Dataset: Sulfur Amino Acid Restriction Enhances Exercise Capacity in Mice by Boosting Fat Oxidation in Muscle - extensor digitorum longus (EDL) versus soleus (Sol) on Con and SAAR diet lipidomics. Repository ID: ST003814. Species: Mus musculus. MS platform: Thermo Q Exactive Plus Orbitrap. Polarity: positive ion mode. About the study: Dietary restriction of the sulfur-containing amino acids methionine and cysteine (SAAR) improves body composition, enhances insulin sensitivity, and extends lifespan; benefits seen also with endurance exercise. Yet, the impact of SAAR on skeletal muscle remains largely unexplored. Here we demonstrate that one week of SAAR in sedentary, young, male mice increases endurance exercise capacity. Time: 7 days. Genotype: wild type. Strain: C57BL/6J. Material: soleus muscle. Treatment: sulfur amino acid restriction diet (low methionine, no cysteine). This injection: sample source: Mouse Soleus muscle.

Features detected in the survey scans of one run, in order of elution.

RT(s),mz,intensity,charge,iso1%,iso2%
432,602.447,1.9e5,-,-,-
432,875.789,1.8e5,-,-,-
432,303.195,1.7e5,-,-,-
432,848.770,1.5e5,-,-,-
432,716.515,1.4e5,-,-,-
432,681.388,1.3e5,-,-,-
432,576.410,9.4e4,-,-,-
434,304.284,5.7e5,-,-,-
434,285.184,4.2e5,-,-,-
434,283.169,3.7e5,-,-,-
434,822.560,3.6e5,2,85,-
434,302.268,3.4e5,-,-,-
434,800.547,3.4e5,2,71,-
434,343.190,3.1e5,-,-,-
434,583.735,2.6e5,3,61,-
434,437.373,2.6e5,-,-,-
434,488.235,2.5e5,-,-,-
434,281.211,2.5e5,-,-,-
434,309.242,2.4e5,-,-,-
434,419.315,1.9e5,-,-,-
434,613.421,1.9e5,-,-,-
434,363.206,1.9e5,-,-,-
434,528.390,1.7e5,-,-,-
434,343.131,1.7e5,-,-,-
434,569.060,1.6e5,-,-,-
434,482.348,1.5e5,-,-,-
434,796.433,1.4e5,-,-,-
434,554.384,1.2e5,-,-,-
434,411.274,1.2e5,-,-,-
434,354.285,1.2e5,-,-,-
434,259.205,1.1e5,-,-,-
435,287.164,4.7e5,-,-,-
435,414.321,3.6e5,-,-,-
435,558.421,2.7e5,-,-,-
435,377.166,2.3e5,-,-,-
435,397.303,1.9e5,-,-,-
435,341.268,1.5e5,-,-,-
435,877.805,1.1e5,-,-,-
437,253.180,3.3e5,-,-,-
437,812.502,1.5e5,-,-,-
437,318.214,1.3e5,-,-,-
437,554.332,1.3e5,-,-,-
437,540.389,1.2e5,-,-,-
438,848.630,6.3e5,1,45,-
438,307.226,3.6e5,-,-,-
438,768.476,3.4e5,1,36,-
438,756.521,1.9e5,2,88,-
438,688.520,1.6e5,-,-,-
438,357.203,1.4e5,-,-,-
438,332.243,1.2e5,-,-,-
438,540.410,9.7e4,-,-,-
440,600.468,6.7e5,1,32,-
440,724.450,6.2e5,1,31,-
440,446.290,5.1e5,1,27,-
440,500.337,4.3e5,1,33,-
440,272.294,3.7e5,-,-,-
440,644.494,3.6e5,1,34,-
440,514.395,3.4e5,-,-,-
440,313.216,3.4e5,-,-,-
440,361.234,3.0e5,-,-,-
440,778.533,2.4e5,2,80,-
440,363.170,1.9e5,-,-,-
440,269.165,1.8e5,-,-,-
440,281.190,1.5e5,-,-,-
440,379.284,1.5e5,-,-,-
440,542.405,1.4e5,-,-,-
440,401.232,1.0e5,-,-,-
441,289.216,5.2e5,1,22,-
441,293.247,4.9e5,-,-,-
441,660.353,3.8e5,1,42,-
441,384.310,3.0e5,-,-,-
441,341.174,3.0e5,-,-,-
441,426.357,2.3e5,-,-,-
441,484.363,2.2e5,-,-,-
441,440.373,2.1e5,-,-,-
441,748.541,1.9e5,-,-,-
441,486.379,1.8e5,-,-,-
441,734.507,1.7e5,2,84,-
441,712.495,1.7e5,-,-,-
441,422.274,1.6e5,-,-,-
441,349.235,1.5e5,-,-,-
441,774.557,1.4e5,-,-,-
441,462.269,1.3e5,-,-,-
441,452.337,1.1e5,-,-,-
441,393.299,1.1e5,-,-,-
441,327.253,1.1e5,-,-,-
441,409.294,1.0e5,-,-,-
442,431.242,6.0e5,1,26,-
442,310.201,5.1e5,-,-,-
442,410.326,4.7e5,-,-,-
442,470.369,3.8e5,-,-,-
442,367.284,3.6e5,-,-,-
442,453.224,3.3e5,-,-,-
442,424.342,2.8e5,-,-,-
442,353.268,2.6e5,-,-,-
442,381.299,2.4e5,-,-,-
442,426.321,2.2e5,-,-,-
442,722.468,1.7e5,-,-,-
442,454.235,1.6e5,-,-,-
442,517.371,1.5e5,-,-,-
